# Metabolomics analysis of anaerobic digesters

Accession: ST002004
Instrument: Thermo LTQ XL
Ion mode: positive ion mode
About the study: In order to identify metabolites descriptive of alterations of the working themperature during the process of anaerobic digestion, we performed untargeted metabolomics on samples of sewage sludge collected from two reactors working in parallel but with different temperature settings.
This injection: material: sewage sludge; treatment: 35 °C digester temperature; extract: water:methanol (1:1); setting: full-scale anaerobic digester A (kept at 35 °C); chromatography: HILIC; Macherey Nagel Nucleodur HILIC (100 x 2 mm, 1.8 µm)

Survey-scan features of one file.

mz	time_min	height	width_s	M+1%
121.039	4.67	1.0e4	12	-
212.164	4.71	1.0e4	19	-
60.044	4.72	2.6e5	7	-
159.043	4.72	1.1e5	40	-
286.106	4.72	9.6e3	27	-
164.037	4.72	8.3e3	27	-
230.175	4.74	2.6e4	11	11
64.015	4.75	3.6e5	15	-
60.044	4.75	2.8e5	6	-
242.284	4.75	1.1e4	9	-
263.009	4.75	1.1e4	58	-
164.110	4.80	2.2e5	23	-
69.044	4.82	3.4e5	22	-
171.149	4.83	8.7e4	158	-
365.157	4.83	1.1e4	54	-
136.062	4.85	3.6e5	7	-
268.097	4.85	1.4e4	9	-
79.989	4.86	3.6e5	5	-
225.054	4.86	5.7e4	113	-
242.080	4.89	3.1e4	117	-
279.159	4.89	1.3e4	67	-
286.108	4.91	1.4e4	9	-
60.044	4.92	2.9e5	15	-
74.096	4.92	1.0e5	11	-
64.015	4.94	2.8e5	9	-
164.110	4.94	2.4e5	7	-
111.066	4.96	1.1e4	13	-
79.989	5.00	3.4e5	6	-
200.902	5.00	8.2e3	10	-
136.061	5.03	2.1e5	6	-
286.104	5.03	9.2e3	8	-
138.048	5.05	1.9e4	30	-
259.107	5.05	9.2e3	11	-
141.032	5.07	1.2e4	44	-
112.050	5.07	9.9e3	16	-
69.044	5.08	3.6e5	7	-
136.061	5.08	1.9e5	11	-
172.152	5.08	8.4e3	24	-
59.060	5.10	1.5e5	11	-
164.110	5.11	2.6e5	10	-
124.086	5.11	1.6e4	24	-
200.902	5.11	9.6e3	20	-
458.347	5.13	9.5e3	39	-
286.109	5.14	2.0e4	6	-
111.066	5.14	2.0e4	38	-
268.097	5.16	1.4e4	13	-
64.015	5.17	3.6e5	8	-
69.044	5.19	3.7e5	8	-
113.071	5.19	8.2e3	7	-
118.086	5.21	1.4e4	12	-
350.326	5.21	9.4e3	20	-
60.044	5.22	3.3e5	16	-
81.987	5.22	2.4e4	23	-
242.113	5.22	2.2e4	22	-
165.113	5.22	1.5e4	16	-
288.117	5.22	1.1e4	14	-
70.048	5.24	1.1e4	13	-
286.123	5.24	1.0e4	6	-
64.015	5.27	3.1e5	4	-
164.110	5.27	3.0e5	7	5
114.091	5.28	1.5e4	10	-
69.044	5.30	3.7e5	7	-
64.015	5.30	3.6e5	8	-
59.060	5.30	1.8e5	12	-
325.072	5.30	8.5e3	20	-
83.060	5.31	2.9e4	117	-
164.110	5.33	3.3e5	4	-
101.071	5.33	1.8e4	61	-
391.284	5.33	1.3e4	76	-
73.039	5.33	8.6e3	34	-
269.088	5.35	2.1e5	70	8
307.043	5.35	2.5e4	35	-
105.042	5.36	1.2e4	9	-
291.069	5.36	8.6e3	28	-
286.107	5.38	1.7e4	9	-
126.066	5.39	2.8e4	31	-
64.015	5.41	3.7e5	11	-
114.091	5.41	1.6e4	52	-
60.044	5.42	3.0e5	6	-
143.081	5.42	1.2e4	36	-
216.159	5.42	1.2e4	16	-
113.070	5.42	9.6e3	31	-
161.091	5.44	1.7e4	27	-
175.107	5.45	2.0e4	25	-
284.098	5.45	1.4e4	14	-
512.414	5.45	8.8e3	21	-
59.060	5.47	2.0e5	7	-
286.120	5.52	2.5e4	19	-
172.133	5.55	8.4e3	31	-
286.106	5.56	2.4e4	29	-
286.105	5.56	1.5e4	39	-
144.982	5.59	9.8e4	57	-
112.050	5.59	1.1e4	26	-
553.208	5.61	1.1e4	18	-
270.091	5.62	9.0e3	14	-
286.098	5.62	8.8e3	34	-
350.326	5.62	8.4e3	17	-
177.032	5.64	6.9e4	64	10
129.065	5.64	1.1e4	77	-
193.143	5.64	1.1e4	50	-
